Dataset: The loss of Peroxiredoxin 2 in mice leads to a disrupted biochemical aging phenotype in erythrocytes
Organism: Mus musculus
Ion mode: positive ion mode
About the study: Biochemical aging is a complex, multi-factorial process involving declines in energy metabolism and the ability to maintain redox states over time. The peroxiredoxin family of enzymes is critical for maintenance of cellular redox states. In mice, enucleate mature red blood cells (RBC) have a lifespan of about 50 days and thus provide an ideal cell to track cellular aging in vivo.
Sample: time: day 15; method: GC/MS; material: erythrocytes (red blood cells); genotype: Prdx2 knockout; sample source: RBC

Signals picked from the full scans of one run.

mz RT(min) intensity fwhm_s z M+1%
148.1 6.76 1.1e5 3 - -
133.0 6.76 7.8e4 4 - -
282.1 6.76 7.8e4 1 - -
298.2 6.76 7.2e4 2 - -
264.9 6.76 6.1e4 2 - -
322.1 6.76 6.1e4 1 - -
168.1 6.77 1.5e5 1 - -
71.1 6.77 9.2e4 1 - -
409.9 6.77 7.8e4 3 - -
144.1 6.77 2.3e5 2 - -
186.2 6.77 2.0e5 1 - -
56.1 6.77 9.0e4 1 - -
116.2 6.77 8.7e4 1 - -
117.1 6.77 8.1e4 3 - -
149.1 6.77 7.1e4 4 - -
159.2 6.77 6.2e4 1 - -
143.8 6.78 2.3e5 2 - -
70.1 6.78 2.1e5 1 - -
160.1 6.78 1.5e5 1 - -
206.5 6.81 9.9e4 2 - -
66.0 6.81 7.2e4 3 - -
299.1 6.82 8.2e4 2 - -
96.1 6.82 7.6e4 3 - -
193.0 6.82 5.7e4 4 - -
86.1 6.83 6.4e4 2 - -
192.2 6.84 6.6e4 4 - -
282.3 6.85 8.4e4 1 - -
221.1 6.86 9.1e4 2 - -
96.2 6.86 6.6e4 1 - -
267.0 6.86 6.9e4 1 - -
119.9 6.86 5.7e4 3 - -
144.1 6.87 1.5e5 1 - -
299.4 6.88 5.8e4 1 - -
192.0 6.89 7.3e4 2 - -
148.1 6.90 1.6e5 2 - -
220.1 6.90 1.0e5 1 - -
71.3 6.90 6.1e4 2 - -
217.3 6.90 2.4e5 1 - -
188.1 6.90 2.4e5 1 - -
116.1 6.90 1.9e5 1 - -
131.1 6.90 1.1e5 2 - -
189.2 6.90 8.8e4 1 - -
202.5 6.90 8.0e4 1 - -
278.2 6.90 7.5e4 1 - -
149.2 6.90 7.1e4 3 - -
77.1 6.90 2.1e5 7 - -
72.0 6.90 1.8e5 2 - -
208.1 6.90 1.7e5 7 - -
203.2 6.90 1.6e5 2 - -
117.0 6.90 1.1e5 1 - -
132.0 6.90 9.5e4 1 - -
215.9 6.90 8.5e4 1 - -
114.2 6.90 8.1e4 2 - -
258.0 6.90 6.3e4 1 - -
172.2 6.90 6.0e4 1 - -
59.2 6.91 1.8e5 1 - -
257.2 6.91 1.7e5 1 - -
182.3 6.91 1.5e5 1 - -
133.0 6.91 1.0e5 2 - -
213.1 6.91 7.9e4 2 - -
56.2 6.91 7.7e4 1 - -
58.1 6.91 7.5e4 2 - -
228.1 6.91 7.4e4 1 - -
244.1 6.91 7.2e4 1 - -
103.1 6.91 7.1e4 2 - -
128.1 6.91 6.3e4 2 - -
86.2 6.91 6.0e4 2 - -
181.4 6.91 5.9e4 2 - -
98.0 6.91 5.8e4 1 - -
113.5 6.91 1.4e5 2 - -
239.2 6.91 1.1e5 1 - -
83.5 6.91 6.1e4 1 - -
209.2 6.92 1.1e5 2 - -
215.2 6.93 8.8e4 1 - -
120.1 6.94 7.4e4 1 - -
221.2 6.95 1.6e5 1 - -
76.1 6.95 1.4e5 1 - -
220.9 6.95 8.5e4 3 - -
198.0 6.95 6.4e4 1 - -
191.2 6.95 8.4e4 1 - -
188.1 6.95 7.2e4 3 - -
146.7 6.96 2.0e5 2 - -
205.8 6.98 8.5e4 2 - -
221.2 6.98 5.8e4 1 - -
146.2 7.01 6.8e4 3 - -
170.1 7.02 7.7e4 1 - -
172.1 7.03 2.1e5 1 - -
58.2 7.03 1.6e5 1 - -
125.8 7.03 9.7e4 2 - -
130.2 7.03 7.7e4 2 - -
117.1 7.03 1.3e5 1 - -
100.2 7.03 1.3e5 2 - -
69.0 7.03 1.2e5 3 - -
115.1 7.03 8.3e4 2 - -
71.4 7.03 8.3e4 3 - -
97.9 7.03 7.2e4 2 - -
202.2 7.03 7.1e4 1 - -
101.1 7.03 6.0e4 2 - -
145.4 7.03 5.8e4 2 - -
206.6 7.04 1.3e5 2 - -
126.1 7.04 1.3e5 1 - -
299.1 7.04 8.8e4 1 - -
59.1 7.04 6.7e4 2 - -
77.9 7.05 7.5e4 1 - -
280.9 7.08 1.0e5 2 - -
206.2 7.08 6.9e4 4 - -
99.3 7.08 6.4e4 1 - -
56.1 7.08 1.3e5 2 - -
111.4 7.08 7.9e4 2 - -
57.1 7.09 6.8e4 3 - -
55.2 7.09 7.0e4 2 - -
82.1 7.09 6.7e4 1 - -
71.3 7.09 6.0e4 1 - -
96.1 7.10 1.8e5 1 - -
217.3 7.10 5.9e4 1 - -
218.2 7.10 2.4e5 1 - -
219.2 7.10 1.6e5 1 - -
192.2 7.10 1.0e5 5 - -
149.2 7.10 6.8e4 2 1 13
117.1 7.10 1.5e5 1 1 14
291.2 7.10 1.1e5 1 - -
146.3 7.10 1.1e5 2 - -
190.5 7.10 7.0e4 2 - -
191.1 7.10 6.8e4 5 - -
131.0 7.10 6.2e4 4 - -
72.4 7.11 1.4e5 2 - -
221.2 7.11 1.5e5 1 - -
208.5 7.12 7.8e4 1 - -
96.2 7.14 7.7e4 2 - -
209.2 7.14 1.1e5 1 - -
147.3 7.16 2.5e5 2 - -
149.2 7.16 5.8e4 2 - -
133.1 7.17 1.3e5 1 - -
76.0 7.17 7.6e4 3 - -
206.3 7.18 1.3e5 2 - -
281.1 7.18 1.0e5 1 - -
96.1 7.19 9.1e4 1 - -
74.4 7.19 7.1e4 2 - -
206.3 7.22 1.1e5 3 - -
72.1 7.22 8.7e4 2 - -
146.5 7.22 7.1e4 2 - -
192.2 7.23 6.7e4 2 - -
209.1 7.24 1.2e5 2 - -
65.9 7.24 6.7e4 1 - -
281.6 7.24 6.5e4 2 - -
190.9 7.25 6.9e4 2 - -
72.5 7.27 2.1e5 2 - -
96.7 7.30 5.8e4 3 - -
146.3 7.31 6.3e4 2 - -
114.0 7.31 8.1e4 1 - -
269.3 7.32 6.2e4 1 - -
281.3 7.32 7.2e4 2 - -
69.1 7.33 8.7e4 2 - -
299.0 7.34 5.9e4 3 - -
148.1 7.35 9.8e4 1 - -
66.1 7.35 6.0e4 2 - -
95.7 7.36 6.1e4 3 - -
96.3 7.36 8.2e4 1 - -
133.2 7.38 7.5e4 2 - -
59.1 7.39 7.4e4 2 - -
283.2 7.39 6.9e4 1 - -
109.7 7.40 6.2e4 2 - -
56.1 7.40 2.0e5 1 - -
96.1 7.40 1.7e5 1 - -
72.3 7.40 1.6e5 2 - -
55.1 7.40 1.3e5 1 - -
81.9 7.40 1.0e5 1 - -
58.1 7.40 6.7e4 1 - -
169.3 7.40 6.4e4 2 - -
110.3 7.40 6.1e4 1 - -
142.8 7.40 5.9e4 2 - -
124.4 7.41 1.9e5 1 - -
68.3 7.41 1.4e5 1 - -
70.0 7.41 1.2e5 1 - -
74.2 7.41 1.1e5 3 - -
98.0 7.41 8.3e4 1 - -
97.1 7.41 7.6e4 1 - -
123.6 7.41 7.6e4 1 - -
81.0 7.41 7.4e4 1 - -
206.6 7.41 1.1e5 2 - -
120.1 7.41 7.1e4 2 - -
191.1 7.41 7.0e4 3 - -
299.2 7.41 6.5e4 1 - -
149.1 7.43 8.7e4 1 - -
188.2 7.43 6.1e4 1 - -
540.3 7.44 6.7e4 1 - -
205.9 7.44 5.7e4 1 - -
133.0 7.44 6.8e4 7 - -
208.9 7.46 6.4e4 2 - -
133.2 7.46 6.3e4 1 - -
190.9 7.47 1.0e5 4 - -
146.5 7.48 9.1e4 2 - -
209.2 7.50 8.6e4 2 - -
191.2 7.51 6.9e4 2 - -
75.3 7.51 9.9e4 2 - -
206.5 7.52 1.2e5 1 - -
72.2 7.54 1.1e5 3 - -
148.2 7.56 7.9e4 4 - -
281.1 7.56 1.0e5 2 - -
146.4 7.57 7.1e4 2 - -
